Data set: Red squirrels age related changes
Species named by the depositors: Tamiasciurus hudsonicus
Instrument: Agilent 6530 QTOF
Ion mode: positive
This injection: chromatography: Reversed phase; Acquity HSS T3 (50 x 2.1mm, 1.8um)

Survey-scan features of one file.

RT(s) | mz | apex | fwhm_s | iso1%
1322 | 291.647 | 2.4e4 | 4 | 34
1323 | 566.323 | 1.2e5 | 4 | 30
1323 | 504.307 | 6.5e4 | 4 | -
1323 | 568.338 | 4.1e4 | 3 | 31
1323 | 478.294 | 3.6e4 | 3 | 27
1324 | 502.294 | 5.5e4 | 4 | -
1326 | 429.319 | 8.2e4 | 4 | 24
1326 | 143.959 | 2.4e4 | 32 | -
1326 | 321.240 | 1.2e5 | 3 | 20
1326 | 355.225 | 2.9e4 | 2 | 24
1326 | 281.247 | 2.6e4 | 3 | 20
1327 | 473.346 | 1.0e5 | 4 | 26
1327 | 279.647 | 9.3e4 | 3 | 29
1327 | 517.372 | 5.4e4 | 5 | 31
1328 | 542.323 | 5.2e5 | 4 | 28
1328 | 539.313 | 6.1e4 | 4 | 59
1329 | 520.341 | 2.5e6 | 4 | 31
1329 | 544.341 | 7.8e5 | 4 | 31
1329 | 566.322 | 1.2e5 | 4 | 31
1329 | 568.339 | 1.1e5 | 4 | 31
1329 | 551.312 | 2.6e4 | 4 | 57
1330 | 353.173 | 2.7e5 | 4 | 21
1330 | 331.191 | 2.1e5 | 3 | 21
1330 | 478.295 | 1.1e5 | 3 | 24
1330 | 683.356 | 5.3e4 | 2 | 45
1330 | 249.112 | 3.3e4 | 3 | 15
1330 | 997.624 | 2.4e4 | 3 | 57
1331 | 502.294 | 8.2e4 | 3 | 28
1331 | 526.294 | 3.2e4 | 4 | -
1331 | 527.308 | 2.6e4 | 4 | 40
1331 | 496.341 | 1.6e6 | 4 | 29
1331 | 991.672 | 2.6e5 | 3 | 56
1332 | 518.323 | 3.7e5 | 4 | 26
1332 | 515.312 | 2.7e4 | 3 | 59
1332 | 267.648 | 6.2e4 | 4 | 28
1332 | 293.247 | 3.0e4 | 3 | 20
1333 | 333.240 | 4.4e4 | 3 | 20
1333 | 508.339 | 3.0e4 | 4 | 29
1333 | 323.255 | 2.4e4 | 4 | 21
1334 | 546.357 | 5.9e4 | 4 | 34
1334 | 715.338 | 3.8e4 | 3 | 43
1335 | 747.319 | 7.5e5 | 3 | 44
1335 | 385.155 | 7.0e5 | 3 | 21
1335 | 251.048 | 5.5e5 | 3 | 12
1335 | 725.337 | 4.1e4 | 3 | 41
1335 | 363.173 | 3.6e4 | 3 | 21
1335 | 408.231 | 3.2e4 | 4 | -
1335 | 186.027 | 2.5e4 | 4 | 18
1335 | 165.514 | 2.3e4 | 3 | 17
1336 | 125.986 | 5.9e4 | 6 | -
1336 | 357.240 | 3.9e4 | 5 | 22
1336 | 381.241 | 3.0e4 | 3 | 30
1336 | 321.241 | 2.8e5 | 2 | 19
1336 | 281.248 | 5.3e4 | 2 | 19
1336 | 299.258 | 4.0e4 | 2 | 20
1337 | 518.322 | 6.2e5 | 7 | 27
1337 | 515.312 | 7.7e4 | 6 | 57
1337 | 267.648 | 6.9e4 | 3 | -
1337 | 762.976 | 4.2e4 | 5 | 78
1337 | 570.356 | 3.3e4 | 3 | 34
1337 | 524.303 | 2.8e4 | 5 | 61
1338 | 496.340 | 3.6e6 | 5 | 29
1339 | 991.673 | 2.8e6 | 3 | 57
1341 | 454.292 | 3.8e4 | 4 | 23
1341 | 546.355 | 2.6e5 | 3 | 30
1341 | 267.647 | 7.7e4 | 5 | 29
1342 | 568.336 | 7.1e4 | 4 | 31
1343 | 357.240 | 1.6e5 | 3 | 22
1343 | 317.247 | 6.3e4 | 3 | 23
1343 | 570.353 | 3.9e4 | 3 | 33
1344 | 125.986 | 5.7e4 | 5 | -
1344 | 385.292 | 2.9e4 | 3 | 22
1344 | 429.318 | 3.1e4 | 2 | 24
1346 | 522.356 | 2.2e6 | 4 | 31
1346 | 544.339 | 5.8e5 | 6 | 29
1346 | 541.328 | 6.8e4 | 4 | 59
1346 | 550.315 | 2.9e4 | 4 | 58
1346 | 289.641 | 2.8e4 | 5 | 31
1346 | 801.999 | 2.7e4 | 3 | 90
1347 | 280.655 | 8.8e4 | 6 | 31
1347 | 480.310 | 8.5e4 | 2 | 27
1349 | 518.324 | 2.7e4 | 8 | -
1350 | 480.345 | 3.2e5 | 3 | 30
1350 | 502.328 | 1.6e5 | 3 | 27
1350 | 367.190 | 5.0e4 | 3 | 20
1350 | 572.371 | 4.8e4 | 3 | 38
1350 | 507.365 | 2.8e4 | 9 | -
1351 | 438.299 | 7.8e4 | 3 | 25
1351 | 594.353 | 3.5e4 | 3 | 36
1351 | 510.358 | 2.6e5 | 3 | 27
1351 | 532.340 | 1.6e5 | 3 | -
1351 | 355.283 | 2.6e4 | 4 | -
1352 | 377.268 | 1.3e5 | 3 | 22
1353 | 303.233 | 3.6e4 | 3 | 21
1353 | 637.310 | 3.1e4 | 3 | 39
1353 | 482.363 | 4.3e5 | 3 | 25
1353 | 504.345 | 2.7e5 | 3 | 27
1353 | 659.290 | 1.0e5 | 3 | 35
1354 | 279.232 | 1.0e5 | 3 | 19
1354 | 548.372 | 7.8e4 | 3 | 34
1354 | 570.356 | 5.2e4 | 3 | 34
1354 | 317.181 | 3.6e4 | 4 | 21
1354 | 335.153 | 3.5e4 | 4 | 21
1354 | 509.382 | 2.7e4 | 3 | -
1355 | 489.356 | 5.6e4 | 3 | 31
1355 | 541.387 | 3.0e4 | 3 | -
1355 | 427.248 | 3.9e4 | 3 | 28
1355 | 143.959 | 3.0e4 | 21 | -
1356 | 281.663 | 3.4e4 | 3 | 34
1356 | 464.315 | 2.9e4 | 3 | -
1357 | 524.373 | 7.5e5 | 3 | 29
1357 | 546.355 | 5.0e5 | 3 | -
1358 | 352.180 | 5.2e4 | 3 | 22
1358 | 293.180 | 3.9e4 | 3 | 18
1358 | 443.333 | 3.2e4 | 3 | 26
1358 | 704.449 | 3.2e4 | 3 | 39
1358 | 650.440 | 2.4e4 | 4 | 44
1358 | 530.360 | 1.7e5 | 3 | -
1358 | 531.372 | 8.2e4 | 3 | 25
1359 | 508.378 | 2.5e5 | 3 | 34
1359 | 515.371 | 2.7e4 | 4 | -
1359 | 575.411 | 2.6e4 | 3 | 34
1359 | 353.267 | 2.9e5 | 2 | 21
1359 | 636.594 | 3.9e4 | 3 | 43
1359 | 513.356 | 3.1e4 | 3 | 35
1360 | 269.227 | 6.2e4 | 3 | 21
1360 | 184.985 | 2.5e4 | 21 | 7
1361 | 281.663 | 7.2e4 | 5 | 32
1361 | 543.345 | 6.4e4 | 4 | 59
1361 | 552.331 | 3.1e4 | 4 | 56
1362 | 524.373 | 2.7e6 | 4 | 31
1362 | 805.024 | 3.1e4 | 4 | 89
1363 | 482.326 | 6.1e4 | 4 | 26
1364 | 329.248 | 3.8e4 | 3 | -
1364 | 703.478 | 3.0e4 | 3 | 47
1364 | 361.169 | 2.5e4 | 3 | -
1365 | 546.355 | 1.7e6 | 3 | 30
1365 | 305.248 | 1.1e5 | 3 | 21
1365 | 379.283 | 6.0e5 | 3 | 22
1365 | 463.345 | 5.0e4 | 3 | 27
1365 | 535.398 | 4.8e4 | 4 | 33
1365 | 357.301 | 3.2e4 | 3 | 23
1365 | 509.380 | 2.6e4 | 3 | -
1365 | 556.376 | 2.5e4 | 3 | -
1365 | 534.391 | 2.4e4 | 3 | -
1366 | 572.371 | 1.9e5 | 3 | 32
1366 | 550.389 | 1.2e5 | 3 | 33
1366 | 489.356 | 8.7e4 | 5 | -
1366 | 559.398 | 6.2e4 | 6 | 43
1366 | 513.357 | 6.0e4 | 3 | 31
1366 | 281.248 | 3.8e4 | 3 | 22
1366 | 518.341 | 3.3e4 | 4 | -
1366 | 557.382 | 2.8e4 | 4 | 36
1366 | 599.435 | 3.6e4 | 4 | 44
1366 | 517.387 | 3.4e4 | 4 | -
1367 | 487.341 | 1.1e5 | 4 | 31
1367 | 337.168 | 7.5e4 | 5 | 20
1367 | 319.196 | 6.1e4 | 4 | 19
1367 | 537.412 | 2.8e4 | 4 | -
1367 | 467.327 | 2.8e4 | 5 | -
1367 | 477.360 | 2.4e4 | 3 | 32
1368 | 413.325 | 2.5e4 | 3 | 26
1369 | 457.346 | 3.5e4 | 3 | -
1369 | 633.466 | 3.4e4 | 16 | 41
1369 | 501.378 | 3.2e4 | 3 | 29
1370 | 408.310 | 9.3e4 | 3 | 24
1370 | 466.332 | 6.6e4 | 3 | 33
1370 | 508.377 | 4.6e4 | 3 | 35
1370 | 228.196 | 3.6e4 | 3 | 14
1370 | 143.959 | 3.4e4 | 5 | -
1370 | 184.986 | 2.9e4 | 5 | 9
1371 | 125.986 | 4.8e4 | 6 | 4
1371 | 538.395 | 3.0e4 | 4 | -
1372 | 561.414 | 5.1e5 | 5 | 34
1372 | 521.420 | 9.9e4 | 4 | 34
1373 | 563.429 | 4.4e5 | 6 | 32
1373 | 510.393 | 1.8e5 | 3 | 29
1373 | 546.358 | 4.2e4 | 3 | -
1373 | 732.479 | 3.5e4 | 3 | 42
1373 | 463.371 | 3.3e4 | 3 | -
1373 | 678.470 | 2.8e4 | 3 | 40
1373 | 490.359 | 2.5e4 | 10 | -
1373 | 532.375 | 2.1e5 | 3 | 35
1373 | 408.309 | 1.4e5 | 3 | 25
1373 | 541.387 | 1.1e5 | 3 | 34
1373 | 589.444 | 6.8e4 | 9 | 40
1373 | 613.445 | 6.8e4 | 4 | -
1373 | 228.196 | 5.0e4 | 3 | 14
1373 | 295.195 | 3.8e4 | 5 | 20
1373 | 336.221 | 3.4e4 | 5 | -
1373 | 519.401 | 2.8e4 | 4 | -
1373 | 447.347 | 2.6e4 | 11 | 32
1373 | 379.222 | 2.4e4 | 4 | 35
1374 | 395.221 | 7.4e4 | 5 | 22
1374 | 535.397 | 5.8e4 | 3 | 35
1374 | 635.483 | 3.1e4 | 5 | 41
1374 | 491.372 | 5.7e5 | 4 | 29
1376 | 143.959 | 2.7e4 | 3 | -
1376 | 184.985 | 2.6e4 | 3 | -
1377 | 597.451 | 4.6e4 | 4 | -
